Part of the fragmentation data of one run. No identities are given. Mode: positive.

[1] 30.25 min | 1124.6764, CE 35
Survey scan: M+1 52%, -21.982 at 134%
m/z 1066.6354: 100; m/z 1106.5463: 26; m/z 1065.8777: 17; m/z 995.5699: 6; m/z 1096.4869: 5; m/z 1038.6154: 4; m/z 1067.6033: 3

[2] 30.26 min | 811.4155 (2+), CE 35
m/z 736.8340: 100; m/z 680.2332: 45; m/z 737.5449: 24; m/z 788.5408: 21; m/z 1165.5537: 18; m/z 680.9843: 14; m/z 666.5971: 12; m/z 793.7028: 11; m/z 722.7787: 10; m/z 1066.4336: 8

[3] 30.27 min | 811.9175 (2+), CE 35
m/z 737.3555: 100; m/z 680.9116: 63; m/z 736.7418: 43; m/z 737.9569: 30; m/z 680.1505: 30; m/z 788.8051: 26; m/z 1166.5464: 22; m/z 723.1633: 20; m/z 1165.5229: 16; m/z 667.0515: 12

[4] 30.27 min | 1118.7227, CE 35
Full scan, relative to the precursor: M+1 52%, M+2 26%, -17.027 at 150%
m/z 633.4315: 100; m/z 891.5758: 94; m/z 721.0942: 84; m/z 1059.3849: 62; m/z 890.2412: 51; m/z 664.8327: 43

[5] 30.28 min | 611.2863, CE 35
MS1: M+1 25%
m/z 450.2175: 100; m/z 399.3250: 87; m/z 449.2109: 58; m/z 398.3168: 57; m/z 579.1746: 43; m/z 397.3192: 34; m/z 448.2384: 18; m/z 367.2626: 11; m/z 195.0942: 11; m/z 438.1758: 10

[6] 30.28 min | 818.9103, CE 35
m/z 786.6341: 100; m/z 736.4908: 67; m/z 679.9909: 49; m/z 778.0138: 49; m/z 801.1097: 21; m/z 722.6243: 16; m/z 787.5130: 14; m/z 665.8757: 13; m/z 666.4856: 11; m/z 688.0779: 10

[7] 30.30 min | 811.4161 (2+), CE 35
m/z 736.9234: 100; m/z 680.2260: 36; m/z 788.4991: 19; m/z 1165.5145: 16; m/z 666.4180: 14; m/z 680.9799: 12; m/z 722.8126: 9; m/z 1164.4805: 7; m/z 1066.4330: 7; m/z 1222.5428: 6

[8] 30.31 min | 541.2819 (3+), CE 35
m/z 736.5133: 100; m/z 491.3330: 12; m/z 509.6828: 9; m/z 680.0685: 5; m/z 525.6359: 5; m/z 497.8322: 4; m/z 582.8704: 3

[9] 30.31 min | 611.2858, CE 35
m/z 450.2018: 100; m/z 399.2462: 87; m/z 398.3496: 72; m/z 449.2372: 65; m/z 579.2084: 47; m/z 397.3294: 36; m/z 448.1981: 19; m/z 195.0878: 14; m/z 438.1918: 14; m/z 367.2466: 12

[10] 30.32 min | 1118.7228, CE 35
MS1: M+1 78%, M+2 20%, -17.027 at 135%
m/z 1040.6138: 100; m/z 892.6028: 61; m/z 962.7670: 52; m/z 585.2531: 50; m/z 1081.5449: 31; m/z 956.5454: 26; m/z 783.4570: 25; m/z 338.8071: 18

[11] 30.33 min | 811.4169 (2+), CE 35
m/z 736.9817: 100; m/z 680.2372: 41; m/z 788.4841: 22; m/z 1165.4912: 18; m/z 722.9042: 18; m/z 680.9185: 16; m/z 666.2238: 13; m/z 1164.5034: 10; m/z 1066.4901: 9; m/z 736.3511: 9

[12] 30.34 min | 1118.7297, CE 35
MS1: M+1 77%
m/z 1005.9852: 100; m/z 666.6054: 94; m/z 654.5732: 77; m/z 1100.6722: 61; m/z 938.4148: 48; m/z 956.4066: 43; m/z 939.3334: 43; m/z 830.3047: 30

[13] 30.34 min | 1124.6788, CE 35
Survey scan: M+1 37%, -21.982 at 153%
m/z 1066.5669: 100; m/z 1106.6438: 27; m/z 1065.5963: 20; m/z 995.6335: 6; m/z 1105.7446: 5; m/z 1096.6694: 4; m/z 1038.6067: 4; m/z 1067.5873: 3

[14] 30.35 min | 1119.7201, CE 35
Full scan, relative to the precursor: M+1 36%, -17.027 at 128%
m/z 1087.4019: 100; m/z 1101.4299: 94; m/z 1102.5271: 76; m/z 1083.2599: 52; m/z 706.7158: 33; m/z 988.4695: 21

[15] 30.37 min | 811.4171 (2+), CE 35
m/z 736.7529: 100; m/z 680.2704: 56; m/z 737.5098: 31; m/z 1165.5190: 21; m/z 681.0685: 14; m/z 722.7552: 13; m/z 793.6134: 12; m/z 788.3004: 12; m/z 666.5071: 12; m/z 1222.5146: 8

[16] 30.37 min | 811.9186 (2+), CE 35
m/z 737.3332: 100; m/z 680.9272: 61; m/z 736.6218: 46; m/z 737.9657: 32; m/z 680.1816: 28; m/z 788.8354: 20; m/z 1166.4783: 20; m/z 794.0746: 16; m/z 723.5867: 14; m/z 667.0250: 14

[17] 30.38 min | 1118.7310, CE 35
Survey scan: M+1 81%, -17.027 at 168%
m/z 776.4802: 100; m/z 665.8936: 37; m/z 510.0371: 34; m/z 907.5266: 26; m/z 624.4326: 21; m/z 1030.7462: 20; m/z 956.2489: 17; m/z 681.5147: 15; m/z 1100.3939: 12; m/z 663.3977: 9

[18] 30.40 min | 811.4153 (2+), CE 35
m/z 737.1595: 100; m/z 680.2316: 45; m/z 736.4859: 24; m/z 788.5014: 24; m/z 722.9846: 19; m/z 680.9375: 18; m/z 1165.4746: 16; m/z 793.9557: 11; m/z 666.1910: 10; m/z 1164.4720: 8

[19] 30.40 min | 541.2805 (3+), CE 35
m/z 736.4960: 100; m/z 491.3474: 13; m/z 509.6673: 7; m/z 525.6725: 6; m/z 497.8215: 5

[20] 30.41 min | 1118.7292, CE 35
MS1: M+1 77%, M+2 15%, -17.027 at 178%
m/z 1100.5374: 100; m/z 353.6874: 85; m/z 623.0375: 59; m/z 969.7567: 32; m/z 996.9994: 28; m/z 938.4856: 19; m/z 485.3266: 19; m/z 338.9571: 15

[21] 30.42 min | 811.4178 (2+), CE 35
m/z 736.7795: 100; m/z 680.2557: 52; m/z 737.4425: 34; m/z 1165.5215: 21; m/z 788.3458: 17; m/z 681.0050: 14; m/z 722.8457: 14; m/z 793.6500: 12; m/z 666.2032: 10; m/z 1164.4515: 9

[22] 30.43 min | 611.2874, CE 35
m/z 450.2485: 100; m/z 399.2833: 95; m/z 449.2722: 68; m/z 398.3009: 65; m/z 579.3262: 52; m/z 397.2896: 48; m/z 448.2659: 20; m/z 438.2848: 17; m/z 195.0720: 13; m/z 367.2801: 12

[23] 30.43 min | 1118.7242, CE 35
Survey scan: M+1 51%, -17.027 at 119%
m/z 1098.8243: 100; m/z 1100.5360: 83; m/z 890.2241: 76; m/z 1082.6879: 56; m/z 820.7253: 39; m/z 1039.1564: 33; m/z 1016.5266: 30

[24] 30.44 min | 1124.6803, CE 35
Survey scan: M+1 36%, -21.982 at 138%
m/z 1066.5813: 100; m/z 1065.5847: 27; m/z 1106.6487: 25; m/z 995.5807: 9; m/z 1105.8108: 6; m/z 1038.7595: 5; m/z 1096.6652: 4; m/z 1067.6044: 3

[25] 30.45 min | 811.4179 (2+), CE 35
m/z 736.7729: 100; m/z 680.5676: 49; m/z 737.4758: 38; m/z 1165.4962: 22; m/z 788.2728: 14; m/z 666.2586: 13; m/z 722.8161: 13; m/z 679.8641: 12; m/z 788.9609: 9; m/z 1164.4362: 8

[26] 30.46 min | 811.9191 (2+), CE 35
m/z 737.5273: 100; m/z 680.6687: 50; m/z 736.7470: 42; m/z 789.0079: 25; m/z 666.5305: 19; m/z 1166.4624: 16; m/z 681.4391: 14; m/z 1165.4856: 13; m/z 794.1577: 11; m/z 723.5076: 11

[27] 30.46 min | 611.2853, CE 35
m/z 450.2424: 100; m/z 399.2202: 86; m/z 398.2382: 73; m/z 449.2022: 67; m/z 579.3597: 42; m/z 397.2454: 38; m/z 448.2668: 18; m/z 367.2577: 15; m/z 195.1472: 13; m/z 438.1473: 13

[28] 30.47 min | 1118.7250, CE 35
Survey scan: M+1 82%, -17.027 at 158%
m/z 956.5709: 100; m/z 1100.7393: 53; m/z 1016.0129: 48; m/z 638.4094: 40; m/z 534.3837: 29; m/z 794.0988: 22; m/z 608.2905: 21; m/z 763.4379: 16

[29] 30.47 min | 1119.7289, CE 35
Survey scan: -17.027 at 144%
m/z 683.3674: 100; m/z 424.4044: 84; m/z 1061.7318: 65; m/z 1016.1577: 59; m/z 909.2876: 35; m/z 923.0040: 19

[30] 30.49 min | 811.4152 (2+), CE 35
m/z 737.0516: 100; m/z 680.1851: 40; m/z 681.0426: 20; m/z 1165.5161: 17; m/z 736.4284: 17; m/z 788.3439: 15; m/z 666.2292: 13; m/z 722.7348: 11; m/z 793.6350: 9; m/z 1222.6198: 9

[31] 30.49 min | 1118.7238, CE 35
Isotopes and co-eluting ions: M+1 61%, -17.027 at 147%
m/z 1100.4487: 100; m/z 486.1594: 33; m/z 681.1774: 31; m/z 665.1456: 27; m/z 1075.6670: 23; m/z 576.2742: 18; m/z 909.5790: 12; m/z 444.6637: 12

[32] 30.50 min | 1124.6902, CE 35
m/z 1066.5752: 100; m/z 1106.6138: 24; m/z 1065.6006: 19; m/z 995.5579: 6; m/z 1067.6077: 5; m/z 1038.6798: 4; m/z 1105.6721: 3

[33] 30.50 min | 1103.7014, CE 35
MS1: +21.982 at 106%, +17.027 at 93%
m/z 666.2493: 100; m/z 667.2763: 76; m/z 1085.6825: 59; m/z 665.2685: 41; m/z 1045.4081: 28; m/z 649.3346: 27; m/z 486.1997: 26; m/z 647.2373: 20; m/z 648.1888: 17; m/z 487.3632: 14

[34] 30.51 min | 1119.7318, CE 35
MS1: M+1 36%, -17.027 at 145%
m/z 484.0199: 100; m/z 683.6132: 68; m/z 669.2647: 68; m/z 796.3635: 62; m/z 663.1044: 60; m/z 1010.9727: 58

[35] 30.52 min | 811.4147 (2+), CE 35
m/z 737.1434: 100; m/z 680.1972: 52; m/z 736.5413: 42; m/z 788.4808: 26; m/z 681.0892: 22; m/z 793.7001: 18; m/z 1165.5170: 18; m/z 666.2864: 15; m/z 722.7462: 12; m/z 1164.6702: 11

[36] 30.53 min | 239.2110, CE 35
m/z 221.0640: 100; m/z 222.1926: 48; m/z 193.1811: 33; m/z 203.2087: 28; m/z 177.0531: 25; m/z 153.1139: 20; m/z 144.9984: 19; m/z 168.1454: 18; m/z 104.9163: 15; m/z 158.9909: 15

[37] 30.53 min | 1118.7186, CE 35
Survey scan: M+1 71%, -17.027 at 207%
m/z 795.6577: 100; m/z 907.0542: 93; m/z 1082.6486: 62; m/z 1101.6365: 39; m/z 880.2323: 25; m/z 806.4826: 16

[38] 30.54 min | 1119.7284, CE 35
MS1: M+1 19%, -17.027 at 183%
m/z 957.5973: 100; m/z 665.0469: 64; m/z 354.6825: 45

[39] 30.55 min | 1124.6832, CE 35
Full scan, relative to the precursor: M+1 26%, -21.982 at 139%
m/z 1066.5581: 100; m/z 1106.6132: 27; m/z 1065.6779: 12; m/z 995.5911: 6; m/z 1096.6515: 5; m/z 1067.6069: 4; m/z 1038.6934: 4

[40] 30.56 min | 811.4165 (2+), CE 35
m/z 736.7446: 100; m/z 680.2623: 47; m/z 737.5036: 30; m/z 788.5078: 23; m/z 1165.5298: 16; m/z 681.0954: 15; m/z 723.0567: 14; m/z 666.2095: 12; m/z 1164.6780: 10; m/z 793.5874: 10

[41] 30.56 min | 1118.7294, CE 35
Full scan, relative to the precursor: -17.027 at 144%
m/z 817.3721: 100; m/z 1100.2042: 44; m/z 907.2888: 38; m/z 515.4264: 34; m/z 920.6061: 24; m/z 500.5881: 16; m/z 956.6719: 14; m/z 485.5052: 10; m/z 664.2605: 10; m/z 1054.2058: 5

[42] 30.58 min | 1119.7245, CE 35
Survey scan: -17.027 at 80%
m/z 958.3811: 100; m/z 791.3359: 78; m/z 777.1471: 57; m/z 1101.8000: 47; m/z 868.4183: 42; m/z 780.5345: 24; m/z 1058.9285: 18

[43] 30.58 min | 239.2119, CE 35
m/z 133.1021: 100; m/z 221.0790: 87; m/z 198.1691: 67; m/z 151.0364: 64; m/z 203.1170: 55; m/z 210.9814: 46; m/z 165.1832: 35; m/z 168.1307: 34; m/z 145.0289: 28; m/z 141.0482: 27

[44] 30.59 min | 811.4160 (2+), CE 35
m/z 736.7613: 100; m/z 680.2466: 59; m/z 737.4742: 32; m/z 1165.4874: 24; m/z 681.0236: 21; m/z 788.5268: 21; m/z 666.2640: 13; m/z 722.8088: 13; m/z 793.6525: 10; m/z 1222.5244: 10

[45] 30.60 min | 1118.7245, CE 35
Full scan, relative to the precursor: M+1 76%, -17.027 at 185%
m/z 1118.7360: 100; m/z 816.2449: 72; m/z 974.3953: 47; m/z 1059.3884: 43; m/z 1100.4875: 22

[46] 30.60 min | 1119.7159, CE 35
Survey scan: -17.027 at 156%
m/z 1101.2667: 100; m/z 900.2791: 81; m/z 485.5653: 54; m/z 891.3705: 23; m/z 792.8137: 15

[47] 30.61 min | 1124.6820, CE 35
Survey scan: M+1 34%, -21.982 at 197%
m/z 1066.5797: 100; m/z 1106.6398: 25; m/z 1065.7532: 17; m/z 995.6151: 6; m/z 1106.0225: 4; m/z 1096.5938: 4; m/z 1038.6274: 4; m/z 1067.6094: 4

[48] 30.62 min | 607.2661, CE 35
m/z 395.2408: 100; m/z 396.3273: 12; m/z 363.2318: 8

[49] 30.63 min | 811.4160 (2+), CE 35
m/z 736.9721: 100; m/z 680.2207: 34; m/z 788.6024: 17; m/z 1165.4440: 13; m/z 666.1591: 11; m/z 681.0020: 10; m/z 723.1186: 9; m/z 1222.5380: 7; m/z 794.0285: 6; m/z 1166.4474: 5

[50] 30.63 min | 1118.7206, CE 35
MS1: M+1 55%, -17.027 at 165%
m/z 817.5277: 100; m/z 1100.7480: 53; m/z 681.1178: 29; m/z 620.2281: 26; m/z 776.2273: 22; m/z 1082.4746: 18; m/z 1103.1523: 14; m/z 666.0225: 14; m/z 794.4061: 14; m/z 777.4911: 12

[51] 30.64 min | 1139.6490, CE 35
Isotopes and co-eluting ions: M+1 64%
m/z 1081.5668: 100; m/z 1121.5770: 41; m/z 1082.5308: 6; m/z 1010.5219: 4; m/z 1053.5370: 3

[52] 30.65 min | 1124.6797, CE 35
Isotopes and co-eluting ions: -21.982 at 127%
m/z 1066.5652: 100; m/z 1065.5538: 34; m/z 1106.6318: 22; m/z 1105.7604: 10; m/z 995.6791: 6; m/z 1038.5916: 4; m/z 1096.6265: 4; m/z 994.6240: 4

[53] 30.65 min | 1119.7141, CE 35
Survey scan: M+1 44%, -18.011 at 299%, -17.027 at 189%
m/z 762.3113: 100; m/z 1060.5481: 71; m/z 1101.7817: 48; m/z 794.4070: 43; m/z 1101.1466: 43; m/z 1083.7297: 38; m/z 367.2412: 31; m/z 795.2909: 18

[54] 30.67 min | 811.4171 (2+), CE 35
m/z 736.9503: 100; m/z 680.2584: 40; m/z 1165.5413: 15; m/z 788.2989: 13; m/z 680.9818: 11; m/z 666.1197: 11; m/z 794.0137: 8; m/z 722.7383: 7; m/z 788.9951: 7; m/z 1164.5068: 7

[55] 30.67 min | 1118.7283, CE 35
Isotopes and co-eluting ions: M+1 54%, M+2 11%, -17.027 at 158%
m/z 1083.0142: 100; m/z 1088.5378: 84; m/z 1097.3337: 62; m/z 918.6296: 60; m/z 1100.4692: 53; m/z 1101.2134: 45; m/z 923.7766: 35; m/z 625.4438: 33; m/z 971.7822: 17; m/z 909.5242: 14

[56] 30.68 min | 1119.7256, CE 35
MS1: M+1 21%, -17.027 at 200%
m/z 1001.6539: 100; m/z 706.5990: 96; m/z 519.3470: 82; m/z 665.9615: 80; m/z 633.4001: 76; m/z 649.3771: 73; m/z 957.1825: 64; m/z 968.3612: 57; m/z 485.3722: 51; m/z 667.3295: 30

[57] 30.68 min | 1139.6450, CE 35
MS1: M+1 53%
m/z 1081.5708: 100; m/z 1121.5415: 35; m/z 1010.5812: 4

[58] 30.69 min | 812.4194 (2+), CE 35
m/z 737.9993: 100; m/z 737.1089: 81; m/z 681.2545: 48; m/z 680.5137: 37; m/z 789.4567: 36; m/z 794.6836: 20; m/z 1165.4237: 18; m/z 723.7835: 16; m/z 1167.5161: 15; m/z 1166.5775: 15

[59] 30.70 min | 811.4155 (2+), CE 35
m/z 736.7773: 100; m/z 680.2191: 54; m/z 737.3837: 31; m/z 788.4968: 23; m/z 722.9581: 18; m/z 1165.4677: 18; m/z 681.0201: 16; m/z 666.3299: 16; m/z 793.4708: 13; m/z 1164.5004: 9

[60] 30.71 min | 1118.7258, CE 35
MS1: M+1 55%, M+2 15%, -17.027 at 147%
m/z 851.3080: 100; m/z 1100.8813: 82; m/z 956.4491: 75; m/z 989.2955: 38

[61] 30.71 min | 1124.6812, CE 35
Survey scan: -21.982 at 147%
m/z 1066.5833: 100; m/z 1106.5649: 27; m/z 1065.6592: 9; m/z 995.6284: 6; m/z 1096.6624: 4; m/z 1038.6429: 4

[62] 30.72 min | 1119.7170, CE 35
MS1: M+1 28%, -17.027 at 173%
m/z 1092.4712: 100; m/z 949.5048: 80; m/z 783.5660: 52; m/z 667.2604: 37; m/z 1061.4199: 34

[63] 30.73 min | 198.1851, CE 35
m/z 83.0844: 100; m/z 97.0759: 98; m/z 121.0942: 55; m/z 81.0411: 50; m/z 114.1427: 44; m/z 93.0255: 43; m/z 128.1613: 34; m/z 111.0940: 34; m/z 86.1069: 30; m/z 99.9983: 24

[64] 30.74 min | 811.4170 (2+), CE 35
m/z 736.9232: 100; m/z 680.2145: 39; m/z 788.4843: 19; m/z 1165.4998: 15; m/z 680.9283: 12; m/z 666.1686: 10; m/z 722.8481: 9; m/z 1222.5171: 6; m/z 793.5439: 6; m/z 1066.6072: 6

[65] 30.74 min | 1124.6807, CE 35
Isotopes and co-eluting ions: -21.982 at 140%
m/z 1066.6228: 100; m/z 1106.6223: 27; m/z 1065.6543: 26; m/z 1105.8323: 7; m/z 995.5580: 7; m/z 1067.5833: 4; m/z 1038.5596: 4

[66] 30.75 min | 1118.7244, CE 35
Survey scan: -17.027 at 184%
m/z 1060.2634: 100; m/z 608.5768: 98; m/z 1042.2875: 65; m/z 987.2964: 58; m/z 937.9635: 45; m/z 925.2241: 37; m/z 1081.4688: 34; m/z 1090.6426: 33; m/z 1100.3042: 32; m/z 980.2979: 27

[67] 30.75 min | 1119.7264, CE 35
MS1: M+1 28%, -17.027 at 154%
m/z 1084.6655: 100; m/z 643.1317: 32; m/z 504.1887: 20; m/z 1005.4299: 19; m/z 654.4962: 19; m/z 1101.6045: 17

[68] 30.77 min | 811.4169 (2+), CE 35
m/z 736.8480: 100; m/z 680.1845: 54; m/z 737.6414: 23; m/z 1165.4795: 20; m/z 666.4377: 18; m/z 681.0096: 17; m/z 788.3965: 16; m/z 723.1254: 13; m/z 793.6334: 11; m/z 1222.4976: 10

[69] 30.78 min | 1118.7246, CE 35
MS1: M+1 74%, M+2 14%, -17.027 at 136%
m/z 1100.5728: 100; m/z 904.0511: 75; m/z 811.6010: 60; m/z 681.0883: 42; m/z 1086.4575: 38; m/z 916.3746: 33; m/z 666.3542: 25; m/z 1096.6736: 24; m/z 950.4955: 22; m/z 1015.4492: 22

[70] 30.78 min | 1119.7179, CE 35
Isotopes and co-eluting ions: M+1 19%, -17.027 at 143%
m/z 957.2510: 100; m/z 1019.3625: 45; m/z 1099.1589: 30; m/z 1055.7100: 24; m/z 985.3656: 20; m/z 1061.7009: 16; m/z 795.3624: 15; m/z 651.2051: 11; m/z 776.2327: 6

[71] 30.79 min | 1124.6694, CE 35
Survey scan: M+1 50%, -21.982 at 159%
m/z 1066.4922: 100; m/z 1106.5288: 25; m/z 995.5166: 5; m/z 1096.5323: 3; m/z 1038.5208: 3; m/z 1067.6265: 3

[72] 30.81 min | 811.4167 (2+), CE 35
m/z 736.9549: 100; m/z 680.2202: 39; m/z 788.4844: 17; m/z 680.9307: 17; m/z 1165.4679: 17; m/z 722.9757: 14; m/z 666.1639: 10; m/z 1222.6057: 7; m/z 794.1209: 6; m/z 737.8563: 6

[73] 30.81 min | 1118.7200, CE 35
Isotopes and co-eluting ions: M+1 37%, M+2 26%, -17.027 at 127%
m/z 761.2894: 100; m/z 486.3285: 99; m/z 389.3631: 82; m/z 920.5421: 78; m/z 1060.2979: 63; m/z 794.6617: 57; m/z 1100.6086: 56; m/z 956.4192: 41; m/z 727.7104: 28; m/z 680.5900: 23

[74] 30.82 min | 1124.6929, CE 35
m/z 1066.6671: 100; m/z 1106.6093: 31; m/z 1066.0433: 30; m/z 995.5823: 8; m/z 1067.6351: 5; m/z 1096.6338: 4; m/z 1038.5525: 3

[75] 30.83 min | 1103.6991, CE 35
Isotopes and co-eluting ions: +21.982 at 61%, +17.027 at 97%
m/z 666.3132: 100; m/z 667.3429: 62; m/z 1085.4612: 31; m/z 486.1038: 26; m/z 1045.5215: 26; m/z 665.4308: 21; m/z 649.4517: 15; m/z 647.6577: 14; m/z 990.4993: 14; m/z 648.6265: 13

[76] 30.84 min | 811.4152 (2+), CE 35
m/z 736.9407: 100; m/z 680.2100: 41; m/z 788.4979: 19; m/z 1165.5149: 14; m/z 681.0157: 14; m/z 722.8116: 11; m/z 666.2105: 11; m/z 793.6443: 9; m/z 1222.5610: 8; m/z 1066.4479: 7

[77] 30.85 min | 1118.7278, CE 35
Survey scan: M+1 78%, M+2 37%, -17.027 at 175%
m/z 1100.7251: 100; m/z 1107.8617: 34; m/z 682.2712: 32; m/z 956.3051: 22; m/z 1012.2778: 20; m/z 794.4628: 17; m/z 665.1839: 12; m/z 795.6668: 9; m/z 444.4303: 7; m/z 647.7643: 6

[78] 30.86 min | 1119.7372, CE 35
m/z 1030.8650: 100; m/z 852.4868: 92; m/z 957.2781: 75; m/z 682.1881: 73; m/z 857.1351: 41; m/z 1095.8584: 38; m/z 609.4363: 37; m/z 1074.6216: 32; m/z 1081.4351: 30; m/z 1061.5725: 24

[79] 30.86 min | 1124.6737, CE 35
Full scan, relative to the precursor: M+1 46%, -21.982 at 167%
m/z 1066.5807: 100; m/z 1065.5784: 38; m/z 1106.6622: 22; m/z 1105.7821: 10; m/z 995.6124: 6; m/z 1067.4741: 4; m/z 994.5778: 4

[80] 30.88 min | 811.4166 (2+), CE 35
m/z 736.7552: 100; m/z 680.2264: 52; m/z 737.5038: 35; m/z 666.2692: 19; m/z 788.3948: 17; m/z 722.9763: 17; m/z 1165.5138: 15; m/z 680.9517: 13; m/z 1164.6487: 10; m/z 1222.5034: 10

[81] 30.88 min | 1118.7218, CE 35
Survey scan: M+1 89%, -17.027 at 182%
m/z 861.7345: 100; m/z 1100.8011: 83; m/z 647.4500: 50; m/z 1064.1497: 35; m/z 1006.5494: 32; m/z 537.1365: 26; m/z 312.1844: 17; m/z 675.3710: 15; m/z 1086.6187: 13; m/z 1051.0634: 10

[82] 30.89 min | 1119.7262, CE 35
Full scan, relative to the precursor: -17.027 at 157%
m/z 1096.5248: 100; m/z 1101.5955: 59; m/z 773.4285: 38; m/z 922.3024: 26; m/z 1052.7034: 16; m/z 1031.5012: 10; m/z 795.1778: 9; m/z 667.1760: 8

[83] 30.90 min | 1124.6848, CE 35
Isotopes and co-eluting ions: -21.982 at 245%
m/z 1066.6449: 100; m/z 1106.5740: 27; m/z 1065.9282: 15; m/z 995.4786: 8; m/z 1067.6846: 4; m/z 1096.6757: 4; m/z 1038.5032: 4

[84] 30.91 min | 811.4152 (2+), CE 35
m/z 736.7619: 100; m/z 680.5025: 62; m/z 737.5115: 31; m/z 1165.5298: 24; m/z 722.7479: 15; m/z 679.8388: 13; m/z 666.5052: 12; m/z 788.3142: 11; m/z 1164.5634: 9; m/z 1222.5571: 9

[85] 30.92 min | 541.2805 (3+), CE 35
m/z 736.4886: 100; m/z 491.3214: 12; m/z 509.7227: 8; m/z 525.6514: 7; m/z 680.0827: 6

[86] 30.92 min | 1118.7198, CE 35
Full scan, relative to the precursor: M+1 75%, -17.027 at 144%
m/z 778.9489: 100; m/z 938.7864: 47; m/z 794.4239: 40; m/z 795.2769: 28; m/z 737.3837: 27; m/z 956.5468: 22; m/z 666.5391: 14; m/z 647.6553: 14

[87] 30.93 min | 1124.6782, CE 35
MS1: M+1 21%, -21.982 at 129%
m/z 1066.5950: 100; m/z 1106.5579: 30; m/z 1065.6914: 27; m/z 995.6443: 8; m/z 1096.7256: 4; m/z 1038.6479: 4

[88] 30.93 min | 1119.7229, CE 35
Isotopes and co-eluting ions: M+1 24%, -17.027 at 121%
m/z 1083.6714: 100; m/z 947.3038: 95; m/z 591.5321: 67; m/z 957.2916: 60; m/z 785.4119: 38; m/z 667.2620: 27; m/z 1059.5974: 24; m/z 1101.3535: 22; m/z 477.1122: 15; m/z 809.1919: 15

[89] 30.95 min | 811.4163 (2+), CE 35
m/z 736.9785: 100; m/z 680.2792: 45; m/z 788.4362: 21; m/z 1165.4680: 17; m/z 666.3831: 17; m/z 680.9779: 16; m/z 722.9697: 14; m/z 736.3077: 10; m/z 1222.4855: 9; m/z 793.6754: 8

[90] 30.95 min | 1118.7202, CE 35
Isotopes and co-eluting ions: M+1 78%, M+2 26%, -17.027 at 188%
m/z 1019.8965: 100; m/z 1100.3450: 61; m/z 605.3347: 29; m/z 623.4055: 16; m/z 920.6703: 7; m/z 373.2884: 6

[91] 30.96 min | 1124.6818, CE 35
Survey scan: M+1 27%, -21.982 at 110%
m/z 1066.6316: 100; m/z 1065.7783: 30; m/z 1106.6931: 19; m/z 1106.0879: 11; m/z 995.6022: 6; m/z 1067.5575: 4; m/z 1038.6532: 4

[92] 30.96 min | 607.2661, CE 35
m/z 395.2585: 100; m/z 396.2749: 12; m/z 363.2183: 9

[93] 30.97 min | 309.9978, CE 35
m/z 281.9885: 100; m/z 246.0413: 49; m/z 267.9397: 37; m/z 244.0400: 23; m/z 203.9929: 17; m/z 247.1431: 8; m/z 201.9548: 7; m/z 245.2027: 5; m/z 177.0440: 4; m/z 209.1859: 4

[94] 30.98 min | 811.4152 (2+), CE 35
m/z 736.9098: 100; m/z 680.2010: 43; m/z 680.9662: 15; m/z 1165.5083: 15; m/z 788.3341: 12; m/z 666.4653: 10; m/z 722.7636: 9; m/z 728.1119: 8; m/z 1164.5436: 7; m/z 1222.4973: 7

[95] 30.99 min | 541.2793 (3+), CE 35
m/z 736.5550: 100; m/z 491.3809: 13; m/z 509.7313: 7; m/z 525.7245: 5; m/z 737.4001: 4; m/z 679.9968: 4

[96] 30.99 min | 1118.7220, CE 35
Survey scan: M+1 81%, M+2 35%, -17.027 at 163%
m/z 938.7281: 100; m/z 1100.6860: 53; m/z 633.2054: 43; m/z 506.2120: 31

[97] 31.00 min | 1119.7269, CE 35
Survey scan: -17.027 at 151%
m/z 1083.7310: 100; m/z 1061.7662: 96; m/z 791.2695: 96; m/z 423.0800: 85; m/z 972.1710: 80; m/z 1087.7048: 75; m/z 1102.5051: 75; m/z 1088.8060: 55; m/z 610.3690: 40; m/z 676.0204: 34

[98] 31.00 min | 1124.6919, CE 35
m/z 1066.4877: 100; m/z 1106.6055: 23; m/z 995.6267: 6; m/z 1067.5967: 4; m/z 1096.7300: 3

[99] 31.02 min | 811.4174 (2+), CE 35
m/z 736.7625: 100; m/z 680.2776: 50; m/z 737.4720: 35; m/z 788.3254: 20; m/z 1165.5897: 20; m/z 680.9926: 19; m/z 666.2936: 14; m/z 722.8062: 13; m/z 1164.6245: 10; m/z 793.6446: 10

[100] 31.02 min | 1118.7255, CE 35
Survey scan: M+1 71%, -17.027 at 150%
m/z 892.6541: 100; m/z 1088.6250: 99; m/z 908.2559: 86; m/z 391.4055: 33; m/z 1059.9384: 33; m/z 825.2795: 32

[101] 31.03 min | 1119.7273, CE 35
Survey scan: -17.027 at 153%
m/z 1101.6661: 100; m/z 829.9846: 46; m/z 853.1792: 45; m/z 1060.2683: 41; m/z 1042.4678: 35; m/z 479.0142: 8; m/z 666.4226: 8

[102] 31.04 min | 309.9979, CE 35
m/z 282.0385: 100; m/z 246.0855: 54; m/z 267.9966: 45; m/z 244.0354: 26; m/z 203.9540: 17; m/z 201.9693: 10; m/z 247.0665: 9; m/z 209.2026: 7; m/z 176.9270: 7; m/z 208.1114: 6

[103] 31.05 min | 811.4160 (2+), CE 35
m/z 737.0818: 100; m/z 680.5119: 49; m/z 736.4173: 19; m/z 788.4008: 15; m/z 1165.5291: 15; m/z 666.2691: 12; m/z 722.8165: 11; m/z 679.8256: 8; m/z 1066.4647: 8; m/z 789.0463: 7

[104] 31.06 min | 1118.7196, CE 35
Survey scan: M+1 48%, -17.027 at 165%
m/z 1058.5591: 100; m/z 609.6559: 69; m/z 654.3745: 28; m/z 795.3306: 27

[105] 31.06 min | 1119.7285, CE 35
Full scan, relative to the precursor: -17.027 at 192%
m/z 1101.5022: 100; m/z 421.1368: 31; m/z 1074.1146: 25; m/z 1091.5448: 11

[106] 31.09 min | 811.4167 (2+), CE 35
m/z 736.7823: 100; m/z 680.3759: 72; m/z 737.5380: 35; m/z 788.4573: 20; m/z 1165.5020: 20; m/z 666.2307: 18; m/z 722.9551: 17; m/z 793.7075: 15; m/z 1066.4810: 12; m/z 1164.5469: 11

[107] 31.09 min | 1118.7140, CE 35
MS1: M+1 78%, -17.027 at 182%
m/z 575.4106: 100; m/z 666.2838: 82; m/z 908.4729: 66; m/z 1100.5050: 66; m/z 987.1222: 46; m/z 1082.0662: 41; m/z 607.1550: 31; m/z 847.3899: 27; m/z 485.0147: 22; m/z 413.1834: 19

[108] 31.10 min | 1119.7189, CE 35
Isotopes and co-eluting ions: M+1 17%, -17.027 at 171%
m/z 547.7467: 100; m/z 602.7578: 75; m/z 521.3931: 43; m/z 1100.7002: 41; m/z 957.2643: 27; m/z 1061.1177: 25; m/z 509.3537: 18

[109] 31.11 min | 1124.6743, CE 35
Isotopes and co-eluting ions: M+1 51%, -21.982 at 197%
m/z 1066.6052: 100; m/z 1106.5504: 26; m/z 1065.7389: 16; m/z 995.6750: 7; m/z 1096.6476: 5; m/z 1038.5848: 4; m/z 1067.5078: 4

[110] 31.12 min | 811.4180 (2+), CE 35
m/z 736.7635: 100; m/z 680.3950: 60; m/z 737.4964: 32; m/z 788.5104: 20; m/z 1165.4927: 19; m/z 666.5370: 14; m/z 793.7393: 10; m/z 722.8463: 10; m/z 1222.5227: 9; m/z 1066.4711: 9

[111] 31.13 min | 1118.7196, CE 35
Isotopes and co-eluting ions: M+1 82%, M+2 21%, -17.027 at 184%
m/z 1100.8293: 100; m/z 1091.7452: 87; m/z 487.4368: 65; m/z 682.2653: 63; m/z 794.5724: 59; m/z 671.8703: 59; m/z 780.3560: 46; m/z 603.6626: 44; m/z 609.1876: 34

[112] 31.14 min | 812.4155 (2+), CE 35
m/z 738.0457: 100; m/z 737.0655: 52; m/z 681.3925: 41; m/z 789.4614: 29; m/z 680.5657: 28; m/z 667.2751: 18; m/z 794.5814: 15; m/z 1165.5327: 13; m/z 1166.5874: 12; m/z 1167.5514: 11

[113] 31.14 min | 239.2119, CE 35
m/z 221.0581: 100; m/z 133.1634: 83; m/z 208.0970: 39; m/z 183.1118: 38; m/z 203.1153: 32; m/z 211.2204: 25; m/z 163.0013: 25; m/z 195.0694: 18; m/z 225.2253: 14; m/z 167.9230: 12

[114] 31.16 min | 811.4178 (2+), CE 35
m/z 736.9359: 100; m/z 680.2470: 54; m/z 788.5403: 17; m/z 1165.5237: 16; m/z 723.0132: 13; m/z 681.1005: 11; m/z 666.2062: 9; m/z 793.7172: 9; m/z 1164.5154: 8; m/z 1222.5814: 7

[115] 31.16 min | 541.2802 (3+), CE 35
m/z 736.5410: 100; m/z 491.3829: 10; m/z 509.7279: 8; m/z 525.6359: 7; m/z 680.0865: 5; m/z 737.4117: 4; m/z 497.8723: 3

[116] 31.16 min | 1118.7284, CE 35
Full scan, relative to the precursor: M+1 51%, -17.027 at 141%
m/z 1100.6687: 100; m/z 665.4231: 66; m/z 1091.8306: 59; m/z 794.2385: 44; m/z 355.2749: 40; m/z 647.2007: 37

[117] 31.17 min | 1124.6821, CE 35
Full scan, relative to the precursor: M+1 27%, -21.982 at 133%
m/z 1066.5884: 100; m/z 1065.6919: 30; m/z 1106.6377: 28; m/z 995.6162: 7; m/z 1105.8398: 5; m/z 1096.5496: 4; m/z 1067.6201: 4; m/z 1038.5782: 4

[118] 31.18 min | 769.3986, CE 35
m/z 751.3201: 100; m/z 607.2134: 79; m/z 571.4628: 50; m/z 638.4540: 45; m/z 527.2932: 28; m/z 658.6546: 26; m/z 411.2905: 24; m/z 589.2077: 21; m/z 625.1913: 20; m/z 473.1313: 20

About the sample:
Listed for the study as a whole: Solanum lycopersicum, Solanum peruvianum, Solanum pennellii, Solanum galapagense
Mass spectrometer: LTQ-FT (Thermo Fisher Scientific)
Sample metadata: organism: Solanum peruvianum; tissue: fruit; cultivar: LA0372
Title: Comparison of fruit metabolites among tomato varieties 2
